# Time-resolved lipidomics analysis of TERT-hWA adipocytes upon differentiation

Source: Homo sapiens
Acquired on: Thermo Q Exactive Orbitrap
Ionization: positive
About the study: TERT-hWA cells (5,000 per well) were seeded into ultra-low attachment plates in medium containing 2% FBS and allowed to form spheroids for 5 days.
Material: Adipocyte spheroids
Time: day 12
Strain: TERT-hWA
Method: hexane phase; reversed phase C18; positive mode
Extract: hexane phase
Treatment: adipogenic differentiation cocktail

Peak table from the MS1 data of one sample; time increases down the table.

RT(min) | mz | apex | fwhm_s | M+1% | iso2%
14.91 | 792.708 | 4.8e4 | 24 | - | -
14.95 | 852.726 | 5.6e4 | 13 | - | -
14.95 | 299.147 | 5.0e4 | 41 | - | -
15.00 | 619.529 | 1.3e5 | 13 | - | -
15.00 | 614.573 | 1.1e5 | 11 | - | -
15.00 | 286.238 | 6.0e4 | 75 | - | -
15.04 | 409.331 | 4.3e5 | 21 | 25 | -
15.04 | 738.659 | 4.2e5 | 27 | 49 | -
15.04 | 549.488 | 2.8e5 | 13 | 40 | -
15.04 | 411.347 | 2.2e5 | 13 | - | -
15.04 | 849.545 | 1.6e5 | 11 | - | -
15.04 | 745.513 | 1.3e5 | 21 | - | -
15.04 | 823.528 | 1.3e5 | 16 | - | -
15.04 | 821.647 | 1.1e5 | 24 | - | -
15.04 | 367.227 | 1.1e5 | 11 | - | -
15.04 | 665.573 | 1.0e5 | 16 | - | -
15.04 | 849.739 | 9.6e4 | 56 | - | -
15.04 | 884.735 | 8.3e4 | 51 | - | -
15.04 | 752.640 | 8.0e4 | 16 | - | -
15.04 | 891.517 | 7.8e4 | 16 | - | -
15.04 | 798.683 | 6.9e4 | 16 | - | -
15.04 | 253.216 | 6.3e4 | 40 | - | -
15.04 | 329.230 | 6.1e4 | 68 | - | -
15.04 | 380.280 | 5.5e4 | 43 | - | -
15.09 | 804.530 | 2.4e5 | 13 | - | -
15.09 | 682.648 | 2.0e5 | 24 | - | -
15.09 | 1077.832 | 1.7e5 | 30 | 72 | -
15.09 | 648.629 | 1.5e5 | 11 | - | -
15.09 | 687.616 | 1.5e5 | 21 | - | -
15.09 | 562.520 | 8.7e4 | 32 | - | -
15.09 | 552.197 | 8.4e4 | 306 | - | -
15.09 | 318.191 | 5.9e4 | 294 | - | -
15.09 | 513.420 | 5.5e4 | 148 | - | -
15.13 | 851.754 | 9.4e4 | 102 | - | -
15.13 | 335.221 | 5.7e4 | 266 | - | -
15.13 | 801.696 | 5.4e4 | 16 | - | -
15.13 | 252.997 | 4.8e4 | 70 | - | -
15.18 | 572.505 | 1.7e5 | 13 | - | -
15.18 | 814.606 | 1.1e5 | 11 | - | -
15.18 | 262.165 | 6.0e4 | 70 | - | -
15.18 | 295.227 | 5.2e4 | 22 | - | -
15.22 | 765.604 | 3.7e5 | 19 | 57 | -
15.22 | 788.677 | 1.6e5 | 19 | - | -
15.22 | 781.576 | 1.5e5 | 16 | - | -
15.22 | 750.794 | 8.4e4 | 436 | - | -
15.27 | 577.519 | 7.1e4 | 11 | - | -
15.27 | 752.791 | 6.3e4 | 304 | - | -
15.31 | 891.707 | 1.8e5 | 75 | - | -
15.31 | 886.751 | 1.7e5 | 94 | - | -
15.31 | 567.322 | 7.0e4 | 365 | - | -
15.31 | 824.734 | 6.9e4 | 19 | - | -
15.36 | 750.661 | 1.9e5 | 19 | 48 | -
15.36 | 850.751 | 1.8e5 | 107 | - | -
15.36 | 743.559 | 1.4e5 | 13 | - | -
15.36 | 853.690 | 1.0e5 | 32 | - | -
15.36 | 910.752 | 6.1e4 | 35 | - | -
15.36 | 251.164 | 4.8e4 | 22 | - | -
15.40 | 855.705 | 1.4e5 | 48 | 60 | -
15.40 | 616.816 | 7.9e4 | 663 | - | -
15.40 | 256.851 | 6.6e4 | 40 | - | -
15.40 | 877.769 | 6.4e4 | 16 | - | -
15.40 | 409.372 | 5.3e4 | 40 | - | -
15.40 | 388.255 | 5.1e4 | 46 | - | -
15.40 | 284.994 | 5.1e4 | 51 | - | -
15.40 | 251.128 | 5.0e4 | 19 | - | -
15.45 | 686.621 | 2.1e5 | 13 | - | -
15.45 | 383.316 | 1.5e5 | 24 | - | -
15.45 | 912.767 | 1.0e5 | 78 | - | -
15.45 | 726.657 | 8.0e4 | 13 | - | -
15.49 | 821.518 | 2.4e5 | 16 | 57 | -
15.49 | 670.599 | 2.1e5 | 43 | 49 | -
15.49 | 828.621 | 1.9e5 | 13 | 73 | -
15.49 | 422.327 | 8.8e4 | 315 | - | -
15.49 | 415.273 | 5.7e4 | 51 | - | -
15.54 | 884.683 | 2.0e5 | 67 | - | -
15.58 | 717.544 | 3.2e5 | 19 | 55 | -
15.58 | 748.646 | 2.2e5 | 24 | 53 | -
15.58 | 640.589 | 9.4e4 | 11 | - | -
15.58 | 489.395 | 8.9e4 | 13 | - | -
15.58 | 490.401 | 7.7e4 | 11 | - | -
15.58 | 915.706 | 7.1e4 | 32 | - | -
15.58 | 427.847 | 5.7e4 | 24 | - | -
15.58 | 281.165 | 5.0e4 | 35 | - | -
15.63 | 774.575 | 4.3e5 | 13 | 47 | -
15.63 | 755.561 | 2.9e5 | 16 | 54 | -
15.63 | 779.530 | 2.8e5 | 13 | 49 | -
15.63 | 753.601 | 1.2e5 | 21 | 53 | -
15.63 | 645.544 | 8.3e4 | 11 | - | -
15.63 | 913.770 | 5.9e4 | 19 | - | -
15.63 | 468.816 | 5.3e4 | 29 | - | -
15.63 | 267.158 | 5.2e4 | 37 | - | -
15.63 | 313.162 | 4.5e4 | 16 | - | -
15.67 | 798.626 | 4.4e5 | 13 | 64 | -
15.67 | 803.579 | 2.1e5 | 13 | 55 | -
15.67 | 826.657 | 1.6e5 | 13 | 49 | -
15.67 | 830.637 | 1.6e5 | 19 | 57 | -
15.67 | 917.721 | 1.1e5 | 59 | 64 | -
15.67 | 835.592 | 1.1e5 | 11 | - | -
15.67 | 818.782 | 6.1e4 | 105 | - | -
15.67 | 252.181 | 6.0e4 | 126 | - | -
